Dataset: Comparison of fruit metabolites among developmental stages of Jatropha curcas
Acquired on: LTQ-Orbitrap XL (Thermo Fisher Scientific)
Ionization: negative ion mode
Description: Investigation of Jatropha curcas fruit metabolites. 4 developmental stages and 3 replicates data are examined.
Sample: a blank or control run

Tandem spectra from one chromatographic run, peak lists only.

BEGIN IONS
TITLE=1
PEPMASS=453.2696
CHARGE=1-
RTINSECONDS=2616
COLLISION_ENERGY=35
407.2470 100
434.9539 5
END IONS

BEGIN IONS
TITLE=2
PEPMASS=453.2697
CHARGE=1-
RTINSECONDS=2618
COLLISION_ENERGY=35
407.2556 100
435.1009 6
END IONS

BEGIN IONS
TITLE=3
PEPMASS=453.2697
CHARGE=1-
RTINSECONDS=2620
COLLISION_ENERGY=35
407.2701 100
434.9905 5
END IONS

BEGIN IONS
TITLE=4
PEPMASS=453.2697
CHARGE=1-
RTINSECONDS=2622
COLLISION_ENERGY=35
407.2105 100
434.9043 7
END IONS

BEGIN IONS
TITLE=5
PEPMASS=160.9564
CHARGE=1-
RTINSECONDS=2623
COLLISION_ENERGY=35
125.0635 100
END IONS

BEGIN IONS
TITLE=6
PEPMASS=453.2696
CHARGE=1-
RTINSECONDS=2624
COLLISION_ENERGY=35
407.2447 100
435.0911 5
END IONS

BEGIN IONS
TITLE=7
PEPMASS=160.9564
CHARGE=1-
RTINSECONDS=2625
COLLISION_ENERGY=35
124.9669 100
END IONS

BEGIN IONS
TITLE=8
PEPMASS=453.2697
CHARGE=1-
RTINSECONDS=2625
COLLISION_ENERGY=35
407.2527 100
434.9344 8
END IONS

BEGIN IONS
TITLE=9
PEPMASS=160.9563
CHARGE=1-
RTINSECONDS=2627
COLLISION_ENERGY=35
124.9648 100
END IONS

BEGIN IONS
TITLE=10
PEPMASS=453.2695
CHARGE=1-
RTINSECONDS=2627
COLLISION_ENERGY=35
407.2446 100
435.0166 6
END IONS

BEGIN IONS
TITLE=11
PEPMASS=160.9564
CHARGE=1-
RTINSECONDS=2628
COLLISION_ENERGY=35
125.0098 100
END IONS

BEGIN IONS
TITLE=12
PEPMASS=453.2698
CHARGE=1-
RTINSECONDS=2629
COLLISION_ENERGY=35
407.2187 100
434.8654 7
END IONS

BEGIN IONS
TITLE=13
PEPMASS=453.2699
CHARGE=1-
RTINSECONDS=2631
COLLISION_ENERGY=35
407.2292 100
434.9061 6
END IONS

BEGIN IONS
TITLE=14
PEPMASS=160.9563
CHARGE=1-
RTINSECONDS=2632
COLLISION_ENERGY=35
125.0472 100
END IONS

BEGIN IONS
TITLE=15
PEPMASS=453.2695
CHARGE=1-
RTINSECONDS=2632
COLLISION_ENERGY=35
407.2814 100
434.8900 6
END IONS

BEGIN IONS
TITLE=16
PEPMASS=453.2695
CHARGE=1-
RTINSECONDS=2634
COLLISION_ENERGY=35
407.1881 100
435.0755 5
END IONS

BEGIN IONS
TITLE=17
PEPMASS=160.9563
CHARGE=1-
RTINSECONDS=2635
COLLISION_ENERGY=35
125.0156 100
END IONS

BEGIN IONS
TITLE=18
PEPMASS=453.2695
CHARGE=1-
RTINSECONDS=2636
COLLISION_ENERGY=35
407.2450 100
434.9633 6
END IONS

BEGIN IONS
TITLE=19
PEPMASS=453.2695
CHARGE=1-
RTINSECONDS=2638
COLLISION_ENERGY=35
407.2923 100
434.8850 8
END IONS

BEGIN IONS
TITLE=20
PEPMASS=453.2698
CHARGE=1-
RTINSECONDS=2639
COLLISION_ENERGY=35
407.2588 100
434.8909 7
END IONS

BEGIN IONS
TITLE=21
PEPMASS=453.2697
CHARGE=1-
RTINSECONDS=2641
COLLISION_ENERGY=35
407.2325 100
434.8380 7
END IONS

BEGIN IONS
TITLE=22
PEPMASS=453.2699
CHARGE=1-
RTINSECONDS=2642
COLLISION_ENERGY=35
407.2663 100
435.0002 6
END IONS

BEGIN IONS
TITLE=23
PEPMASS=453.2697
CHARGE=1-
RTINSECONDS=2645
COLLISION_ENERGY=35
407.2372 100
435.0035 5
END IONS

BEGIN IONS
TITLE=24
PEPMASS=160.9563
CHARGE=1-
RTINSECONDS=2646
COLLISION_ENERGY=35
124.9789 100
END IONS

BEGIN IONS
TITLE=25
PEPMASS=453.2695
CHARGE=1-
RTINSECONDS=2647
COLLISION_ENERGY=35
407.2598 100
434.9424 6
END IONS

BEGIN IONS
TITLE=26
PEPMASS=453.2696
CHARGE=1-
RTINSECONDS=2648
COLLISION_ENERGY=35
407.2820 100
434.8215 6
END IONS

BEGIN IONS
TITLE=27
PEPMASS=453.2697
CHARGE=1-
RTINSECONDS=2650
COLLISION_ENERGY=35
407.2152 100
434.8837 6
END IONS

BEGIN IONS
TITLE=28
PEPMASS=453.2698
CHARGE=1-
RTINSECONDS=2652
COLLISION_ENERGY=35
407.2955 100
434.8930 6
END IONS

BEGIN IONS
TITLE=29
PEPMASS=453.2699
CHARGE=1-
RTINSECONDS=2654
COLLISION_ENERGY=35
407.2633 100
434.9826 6
END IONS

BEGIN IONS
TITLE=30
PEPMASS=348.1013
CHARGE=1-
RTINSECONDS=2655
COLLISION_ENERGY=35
207.1668 100
304.0611 87
END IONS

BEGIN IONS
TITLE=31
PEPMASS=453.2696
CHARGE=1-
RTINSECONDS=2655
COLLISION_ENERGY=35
407.2761 100
435.0069 5
END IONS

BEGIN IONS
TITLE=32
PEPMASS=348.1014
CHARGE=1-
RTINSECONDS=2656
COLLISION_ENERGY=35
207.0639 100
304.0116 85
END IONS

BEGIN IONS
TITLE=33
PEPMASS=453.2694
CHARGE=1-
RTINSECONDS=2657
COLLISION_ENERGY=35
407.2766 100
434.9220 5
END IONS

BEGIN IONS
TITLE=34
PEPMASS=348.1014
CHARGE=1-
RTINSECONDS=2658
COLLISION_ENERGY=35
207.0883 100
304.0706 85
END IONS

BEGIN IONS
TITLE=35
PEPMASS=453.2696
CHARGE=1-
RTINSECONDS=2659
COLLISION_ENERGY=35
407.2581 100
434.8605 7
END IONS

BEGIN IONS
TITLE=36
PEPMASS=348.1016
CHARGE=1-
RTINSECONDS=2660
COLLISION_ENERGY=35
207.1227 100
304.0680 86
END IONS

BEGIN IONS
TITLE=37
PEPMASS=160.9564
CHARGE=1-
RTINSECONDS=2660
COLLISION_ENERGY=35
124.9564 100
160.9576 22
END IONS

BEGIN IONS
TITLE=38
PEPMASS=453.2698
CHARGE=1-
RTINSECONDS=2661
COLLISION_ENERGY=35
407.2478 100
434.9298 6
END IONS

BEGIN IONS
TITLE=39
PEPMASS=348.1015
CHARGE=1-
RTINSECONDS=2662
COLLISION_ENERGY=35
207.1021 100
304.0274 81
END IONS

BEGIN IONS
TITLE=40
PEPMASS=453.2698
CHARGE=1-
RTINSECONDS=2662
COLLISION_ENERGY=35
407.2094 100
434.9217 6
END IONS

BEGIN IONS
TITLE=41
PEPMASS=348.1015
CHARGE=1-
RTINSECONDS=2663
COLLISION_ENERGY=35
207.0491 100
304.0227 79
END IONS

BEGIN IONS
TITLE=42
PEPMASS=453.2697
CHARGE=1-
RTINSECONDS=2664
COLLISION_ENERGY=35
407.3149 100
434.9428 6
END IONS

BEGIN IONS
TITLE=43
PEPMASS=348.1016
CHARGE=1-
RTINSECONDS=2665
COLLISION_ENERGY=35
207.0510 100
304.0232 83
END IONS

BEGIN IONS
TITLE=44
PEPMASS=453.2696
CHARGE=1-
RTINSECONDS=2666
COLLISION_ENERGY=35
407.2697 100
434.8287 7
END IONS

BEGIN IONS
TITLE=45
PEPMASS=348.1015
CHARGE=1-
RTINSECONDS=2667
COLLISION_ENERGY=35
207.0310 100
304.0604 83
END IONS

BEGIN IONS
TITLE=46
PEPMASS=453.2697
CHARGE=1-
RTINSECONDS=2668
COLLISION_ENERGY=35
407.2592 100
434.8321 6
END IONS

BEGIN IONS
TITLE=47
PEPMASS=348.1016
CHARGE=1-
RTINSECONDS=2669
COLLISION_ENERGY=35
207.0414 100
304.0858 81
END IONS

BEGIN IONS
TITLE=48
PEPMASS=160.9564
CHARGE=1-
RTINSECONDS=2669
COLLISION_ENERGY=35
125.0399 100
END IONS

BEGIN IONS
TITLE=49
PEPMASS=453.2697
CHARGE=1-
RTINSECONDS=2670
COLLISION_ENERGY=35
407.2524 100
435.0341 5
END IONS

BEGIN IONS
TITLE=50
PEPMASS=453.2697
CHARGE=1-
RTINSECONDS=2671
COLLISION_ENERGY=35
407.2961 100
434.9934 5
END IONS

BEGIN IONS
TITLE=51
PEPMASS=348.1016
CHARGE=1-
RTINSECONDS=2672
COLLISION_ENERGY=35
207.1518 100
304.1045 85
END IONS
